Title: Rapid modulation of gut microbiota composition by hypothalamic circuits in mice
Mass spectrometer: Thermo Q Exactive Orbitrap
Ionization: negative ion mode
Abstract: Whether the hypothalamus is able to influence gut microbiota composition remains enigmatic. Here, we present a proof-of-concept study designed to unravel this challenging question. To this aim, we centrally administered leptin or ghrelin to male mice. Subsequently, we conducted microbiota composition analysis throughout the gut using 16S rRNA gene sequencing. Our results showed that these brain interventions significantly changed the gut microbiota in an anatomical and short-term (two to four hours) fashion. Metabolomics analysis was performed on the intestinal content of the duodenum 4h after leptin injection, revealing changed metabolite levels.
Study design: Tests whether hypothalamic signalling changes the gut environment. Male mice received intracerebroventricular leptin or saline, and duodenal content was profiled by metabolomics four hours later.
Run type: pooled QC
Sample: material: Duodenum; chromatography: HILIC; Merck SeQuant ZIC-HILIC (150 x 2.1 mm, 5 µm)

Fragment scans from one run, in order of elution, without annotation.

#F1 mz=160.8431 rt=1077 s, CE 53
160.843|100
110.083|5
91.990|7
76.948|6

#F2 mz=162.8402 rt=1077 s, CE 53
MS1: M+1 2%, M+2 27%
162.840|100
154.087|7
151.002|6
100.972|5
91.992|11
61.989|25
61.026|5

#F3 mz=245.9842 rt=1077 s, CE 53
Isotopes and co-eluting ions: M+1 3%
61.988|100

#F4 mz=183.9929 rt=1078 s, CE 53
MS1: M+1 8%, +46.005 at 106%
113.991|21
112.987|11
97.897|6
69.999|46
68.996|100

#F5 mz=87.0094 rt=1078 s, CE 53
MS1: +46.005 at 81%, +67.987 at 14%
85.222|100

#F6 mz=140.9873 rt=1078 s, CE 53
105.986|67
94.973|59
91.993|100
91.775|49
91.320|58
74.709|54
53.163|49
52.149|40

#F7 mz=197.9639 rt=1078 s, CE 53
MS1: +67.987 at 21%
91.992|12
87.986|6
68.996|15
61.988|100

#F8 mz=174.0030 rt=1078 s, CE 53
141.088|10
139.155|12
128.038|10
97.906|11
61.988|100
50.060|9

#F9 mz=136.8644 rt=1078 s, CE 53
136.864|100
93.035|44
91.993|23
86.569|22
83.799|25
51.276|18

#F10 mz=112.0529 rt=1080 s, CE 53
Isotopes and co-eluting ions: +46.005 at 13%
112.053|100
90.553|8
68.996|18
58.872|7
57.555|8
50.518|8

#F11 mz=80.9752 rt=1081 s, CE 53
53.112|100

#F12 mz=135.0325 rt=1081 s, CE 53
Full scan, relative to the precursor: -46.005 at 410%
135.033|70
92.026|100
91.992|14
89.025|26
66.010|21
65.015|36

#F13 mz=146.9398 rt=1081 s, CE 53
61.988|100

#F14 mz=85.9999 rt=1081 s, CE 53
86.000|100
67.633|20
63.138|22
57.318|23
57.082|19

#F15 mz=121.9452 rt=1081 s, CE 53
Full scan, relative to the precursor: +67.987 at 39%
94.031|54
91.993|26
91.989|23
86.913|23
72.944|17
72.939|22
61.988|100

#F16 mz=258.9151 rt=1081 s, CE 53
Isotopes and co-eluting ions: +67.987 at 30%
255.181|48
233.129|43
198.080|50
135.824|45
102.950|67
98.974|45
91.994|77
87.926|100
78.058|52
58.965|39

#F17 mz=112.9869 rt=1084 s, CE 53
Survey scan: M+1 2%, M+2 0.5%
112.987|4
68.996|100

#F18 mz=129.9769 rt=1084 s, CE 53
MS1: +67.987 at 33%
91.990|3
61.988|100

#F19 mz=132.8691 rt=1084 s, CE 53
132.869|100
115.005|18
71.014|16
68.996|49
55.016|7

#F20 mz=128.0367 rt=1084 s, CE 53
128.037|100
107.261|21
92.486|22
88.588|33
74.989|24
73.365|21
71.301|21
65.837|21
58.782|17
56.558|20

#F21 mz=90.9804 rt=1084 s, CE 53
80.979|94
56.519|100
55.755|94

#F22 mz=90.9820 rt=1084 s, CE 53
87.573|77
86.263|84
74.589|100
61.950|76
58.427|77
54.691|71

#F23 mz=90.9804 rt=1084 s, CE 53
79.553|100
77.274|86
69.836|86
64.159|85
56.520|73
51.027|75

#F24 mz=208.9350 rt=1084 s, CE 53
175.897|94
91.992|91
64.064|78
61.988|100
59.946|71

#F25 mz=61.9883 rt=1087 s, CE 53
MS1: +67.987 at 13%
61.988|100

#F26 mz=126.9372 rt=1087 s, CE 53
118.035|9
104.852|8
82.947|100

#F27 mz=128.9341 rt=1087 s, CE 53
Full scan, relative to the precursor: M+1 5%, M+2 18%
114.815|11
84.944|100
69.974|11
66.987|10
61.638|9
54.317|9
51.608|10

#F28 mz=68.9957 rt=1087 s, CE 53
54.459|100

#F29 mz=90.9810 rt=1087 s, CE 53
73.515|100
70.389|84
65.779|70
52.228|62
51.262|61

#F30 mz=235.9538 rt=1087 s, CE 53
61.988|100

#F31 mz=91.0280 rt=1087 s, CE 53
67.087|98
62.696|82
60.215|100
59.150|99
56.423|100
55.642|99
54.223|74
53.885|76

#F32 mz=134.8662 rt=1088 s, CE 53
134.867|100
92.026|93
89.025|24
66.010|16
65.015|39

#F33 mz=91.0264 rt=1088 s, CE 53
77.938|100
66.389|84
53.066|92

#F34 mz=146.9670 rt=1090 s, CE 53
61.988|100

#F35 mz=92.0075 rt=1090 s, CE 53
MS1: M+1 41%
89.094|78
87.007|87
86.112|90
83.109|90
82.036|100
67.011|93
63.008|87
58.943|86
58.908|97
57.982|81
55.963|81
53.060|90
53.035|69

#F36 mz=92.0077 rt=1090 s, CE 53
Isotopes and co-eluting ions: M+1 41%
77.748|100
77.482|100
52.862|92

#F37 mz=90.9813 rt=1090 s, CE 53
87.454|100
68.842|76
66.589|86
52.398|86

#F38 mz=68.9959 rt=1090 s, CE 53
61.486|100
59.927|87
55.949|90

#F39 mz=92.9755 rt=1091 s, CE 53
85.143|61
67.633|62
65.841|62
65.015|100

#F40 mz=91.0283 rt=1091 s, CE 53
82.576|84
80.733|94
79.513|91
76.290|97
68.517|100
65.632|83
63.732|96
60.612|90
58.893|83
